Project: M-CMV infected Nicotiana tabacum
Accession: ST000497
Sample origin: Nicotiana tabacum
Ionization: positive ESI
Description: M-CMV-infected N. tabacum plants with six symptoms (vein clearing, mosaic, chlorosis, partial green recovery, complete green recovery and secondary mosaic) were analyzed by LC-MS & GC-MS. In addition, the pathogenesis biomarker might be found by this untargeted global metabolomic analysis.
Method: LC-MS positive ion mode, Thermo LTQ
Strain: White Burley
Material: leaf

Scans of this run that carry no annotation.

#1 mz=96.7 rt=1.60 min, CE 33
(95.9 | 1000) (96.9 | 769)

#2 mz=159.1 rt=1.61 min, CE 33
(159.0 | 1000) (141.0 | 94) (98.9 | 52) (140.3 | 42) (118.0 | 34) (102.0 | 26) (142.0 | 23) (132.0 | 17) (131.1 | 13) (144.0 | 12) (73.9 | 12) (115.8 | 10) (130.1 | 10) (126.9 | 9) (143.1 | 7) (112.0 | 6) (89.0 | 6) (84.0 | 6)

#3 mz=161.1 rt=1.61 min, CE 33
(144.0 | 1000) (106.9 | 260) (161.0 | 103) (131.9 | 75) (130.0 | 55) (106.1 | 53) (143.1 | 50) (146.1 | 32) (118.0 | 29) (141.8 | 19) (133.0 | 19) (145.0 | 13) (129.0 | 13) (108.0 | 12)

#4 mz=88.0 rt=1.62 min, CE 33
(87.9 | 1000) (71.0 | 16) (60.0 | 1)

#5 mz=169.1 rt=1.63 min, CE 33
(152.0 | 1000) (123.1 | 229) (151.1 | 40) (141.1 | 35) (101.9 | 11) (150.0 | 11)

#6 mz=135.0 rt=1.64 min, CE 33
(88.9 | 1000) (135.1 | 122)

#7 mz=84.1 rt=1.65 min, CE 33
(83.9 | 1000)

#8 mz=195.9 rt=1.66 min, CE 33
(163.9 | 1000) (181.7 | 54) (178.1 | 32) (177.1 | 26) (179.0 | 14) (89.1 | 11)

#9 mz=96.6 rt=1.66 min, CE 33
(97.0 | 1000) (95.9 | 381)

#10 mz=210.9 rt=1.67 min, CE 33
(193.0 | 1000) (177.8 | 773) (88.0 | 262) (174.7 | 257) (192.3 | 196) (193.9 | 95) (135.2 | 59) (164.0 | 53) (195.9 | 40) (149.0 | 35) (165.0 | 28) (183.1 | 26) (148.0 | 23) (179.0 | 23) (166.1 | 21) (168.1 | 20) (151.2 | 17) (104.9 | 16) (182.0 | 15) (167.2 | 15) (169.2 | 15) (150.1 | 14)

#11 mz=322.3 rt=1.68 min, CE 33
(305.3 | 1000) (248.2 | 297) (234.1 | 242) (306.4 | 185) (155.1 | 142) (177.0 | 133) (304.5 | 131) (265.2 | 116) (146.0 | 88) (249.2 | 40) (235.2 | 34) (112.0 | 27) (129.0 | 27) (172.2 | 26) (251.3 | 22) (157.1 | 21) (140.9 | 19) (142.0 | 16) (178.1 | 12) (266.3 | 11) (156.1 | 11)

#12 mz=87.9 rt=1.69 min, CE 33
(87.9 | 1000) (71.0 | 7)

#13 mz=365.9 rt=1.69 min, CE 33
(279.0 | 1000) (205.0 | 55) (149.0 | 25) (347.2 | 21) (348.3 | 15) (321.2 | 13) (277.2 | 10)

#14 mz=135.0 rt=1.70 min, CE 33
(89.1 | 1000) (135.0 | 137) (106.9 | 12)

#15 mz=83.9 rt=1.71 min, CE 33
(83.9 | 1000)

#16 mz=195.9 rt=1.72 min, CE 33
(163.9 | 1000) (181.8 | 35) (177.9 | 30) (177.0 | 24) (179.0 | 22) (181.1 | 15)

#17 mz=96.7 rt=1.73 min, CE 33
(96.9 | 1000) (95.8 | 636)

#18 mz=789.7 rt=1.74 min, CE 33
(706.6 | 1000) (732.6 | 935) (627.6 | 383) (707.6 | 370) (733.6 | 314) (746.6 | 302) (285.3 | 247) (771.5 | 105) (391.5 | 97) (758.7 | 94) (747.6 | 89) (628.7 | 83) (609.7 | 61) (772.6 | 60) (447.5 | 59) (465.6 | 51) (267.2 | 40) (544.4 | 32) (570.5 | 29) (286.3 | 25) (219.1 | 20) (759.5 | 19)

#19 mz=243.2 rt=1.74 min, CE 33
(193.2 | 1000) (215.1 | 146) (173.2 | 117) (225.1 | 65) (123.0 | 43) (102.0 | 28) (127.0 | 27) (215.9 | 24) (224.1 | 23) (164.6 | 20) (226.1 | 15) (197.2 | 11) (206.1 | 10) (186.2 | 10)

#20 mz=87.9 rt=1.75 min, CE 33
(87.9 | 1000) (71.0 | 8)

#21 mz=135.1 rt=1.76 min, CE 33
(89.0 | 1000) (135.1 | 204) (116.9 | 14) (107.0 | 12)

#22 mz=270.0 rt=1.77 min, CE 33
(253.0 | 1000) (251.2 | 25)

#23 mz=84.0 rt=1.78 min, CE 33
(83.9 | 1000) (82.9 | 15)

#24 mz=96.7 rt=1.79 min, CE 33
(97.0 | 1000) (95.8 | 594)

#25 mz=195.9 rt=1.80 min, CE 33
(163.7 | 1000) (181.9 | 41) (178.1 | 31) (177.1 | 29) (179.0 | 17) (128.9 | 17) (181.1 | 11) (186.2 | 11)

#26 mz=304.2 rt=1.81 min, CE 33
(286.9 | 1000) (257.9 | 176) (217.0 | 170) (199.2 | 159) (219.9 | 104) (276.0 | 68) (285.6 | 55) (259.0 | 53) (234.9 | 31) (277.1 | 25) (111.1 | 21) (214.9 | 20) (228.7 | 19) (275.3 | 16) (170.9 | 15) (247.0 | 14) (187.1 | 13) (216.2 | 12)

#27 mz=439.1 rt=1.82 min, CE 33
(220.0 | 1000) (174.0 | 98)

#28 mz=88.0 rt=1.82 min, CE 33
(87.9 | 1000) (71.0 | 7)

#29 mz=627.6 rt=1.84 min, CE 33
(219.2 | 1000) (570.5 | 866) (544.5 | 756) (571.5 | 243) (545.6 | 214) (285.2 | 138) (584.5 | 138) (188.0 | 120) (220.3 | 111) (211.1 | 109) (193.1 | 99) (609.5 | 81) (465.6 | 77) (391.4 | 58) (596.8 | 47) (585.5 | 41) (447.6 | 39) (201.2 | 29) (286.2 | 28) (610.6 | 27) (267.3 | 25) (448.5 | 23)

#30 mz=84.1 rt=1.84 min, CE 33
(83.8 | 1000)

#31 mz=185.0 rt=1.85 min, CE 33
(133.9 | 1000) (167.1 | 89) (166.0 | 30) (168.1 | 30) (110.0 | 25) (157.1 | 13) (139.0 | 11) (151.9 | 11)

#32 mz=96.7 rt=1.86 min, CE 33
(96.9 | 1000) (95.9 | 615)

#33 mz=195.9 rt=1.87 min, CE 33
(164.0 | 1000) (163.2 | 125) (181.7 | 63) (179.1 | 50) (178.0 | 45) (177.0 | 36) (133.0 | 14) (151.2 | 11)

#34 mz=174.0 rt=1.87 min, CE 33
(128.0 | 1000) (127.1 | 625) (126.0 | 102) (156.1 | 43) (157.1 | 42) (155.1 | 20)

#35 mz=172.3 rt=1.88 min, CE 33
(127.0 | 1000) (126.1 | 893) (125.1 | 281) (155.0 | 52) (156.0 | 44) (124.1 | 38) (154.0 | 25)

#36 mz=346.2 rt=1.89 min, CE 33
(174.2 | 1000) (173.2 | 803) (172.1 | 734) (127.1 | 48) (128.1 | 44) (126.1 | 33) (175.1 | 29) (125.0 | 11)

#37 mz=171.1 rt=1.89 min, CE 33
(124.9 | 1000) (126.0 | 812) (124.0 | 228) (154.0 | 55) (153.1 | 35) (155.2 | 30) (123.2 | 15)

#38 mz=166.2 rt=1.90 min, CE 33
(120.0 | 1000) (149.0 | 41) (121.0 | 12)

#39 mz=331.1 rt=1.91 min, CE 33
(166.0 | 1000) (120.0 | 79)

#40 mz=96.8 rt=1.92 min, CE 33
(96.9 | 1000) (68.1 | 7)

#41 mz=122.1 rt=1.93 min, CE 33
(104.9 | 1000) (121.9 | 311)

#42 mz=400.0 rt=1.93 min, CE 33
(122.0 | 1000) (279.0 | 299) (268.1 | 154) (205.0 | 25) (149.0 | 25)

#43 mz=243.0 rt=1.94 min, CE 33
(122.0 | 1000) (105.0 | 47)

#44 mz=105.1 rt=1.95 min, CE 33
(105.0 | 1000)

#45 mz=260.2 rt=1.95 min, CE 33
(242.3 | 1000) (243.2 | 646)

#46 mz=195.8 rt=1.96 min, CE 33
(164.0 | 1000) (122.1 | 369) (149.9 | 162) (181.7 | 48) (177.0 | 41) (178.0 | 35) (179.2 | 16)

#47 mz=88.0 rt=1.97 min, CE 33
(87.9 | 1000) (86.8 | 48)

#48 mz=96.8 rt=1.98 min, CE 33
(96.9 | 1000) (95.9 | 569)

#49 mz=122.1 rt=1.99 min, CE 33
(104.9 | 1000) (121.9 | 254)

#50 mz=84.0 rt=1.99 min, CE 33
(83.9 | 1000)

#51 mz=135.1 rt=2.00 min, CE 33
(88.9 | 1000) (134.9 | 220) (117.0 | 18) (106.9 | 17) (115.9 | 10)

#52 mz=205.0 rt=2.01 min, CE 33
(187.0 | 1000) (186.0 | 455) (122.0 | 357) (170.1 | 212) (148.9 | 147) (188.1 | 87) (169.0 | 65) (174.0 | 37) (133.1 | 35) (158.2 | 22) (132.0 | 20) (159.1 | 20) (171.9 | 19) (177.0 | 15) (176.1 | 13) (172.9 | 12) (168.3 | 11) (175.4 | 11) (163.2 | 10)

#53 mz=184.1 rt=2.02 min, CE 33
(167.0 | 1000) (123.9 | 193) (168.0 | 37) (165.1 | 23) (151.0 | 12)

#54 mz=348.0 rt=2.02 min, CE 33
(169.0 | 1000) (331.0 | 261) (180.0 | 100) (313.1 | 77) (330.3 | 45) (329.3 | 43) (125.0 | 24)

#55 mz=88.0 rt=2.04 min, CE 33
(88.0 | 1000) (71.0 | 6)

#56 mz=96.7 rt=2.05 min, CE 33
(96.9 | 1000) (95.9 | 761)

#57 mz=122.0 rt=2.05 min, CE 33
(104.9 | 1000) (122.0 | 305)

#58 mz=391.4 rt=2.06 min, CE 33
(219.2 | 1000) (149.0 | 167) (162.1 | 163) (220.2 | 101) (188.0 | 96) (163.1 | 53) (279.0 | 44) (167.0 | 43) (308.3 | 39) (334.2 | 36) (170.1 | 30) (201.2 | 27) (373.4 | 22) (309.4 | 13) (136.0 | 12) (150.0 | 12) (189.1 | 12) (165.2 | 12)

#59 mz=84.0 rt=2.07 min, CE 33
(83.8 | 1000)

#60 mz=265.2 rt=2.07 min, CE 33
(248.2 | 1000) (176.9 | 693) (206.2 | 232) (114.0 | 151) (115.1 | 97) (152.0 | 83) (249.2 | 73) (88.9 | 52) (178.0 | 40) (207.2 | 28) (97.9 | 23) (223.1 | 20)

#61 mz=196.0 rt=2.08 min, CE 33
(163.9 | 1000) (163.2 | 112) (178.1 | 90) (181.6 | 45) (177.2 | 36) (179.1 | 22)

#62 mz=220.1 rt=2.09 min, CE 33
(202.0 | 1000) (89.9 | 354) (184.1 | 250) (115.9 | 44) (174.2 | 42) (71.9 | 23)

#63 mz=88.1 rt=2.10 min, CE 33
(87.9 | 1000) (87.0 | 66)
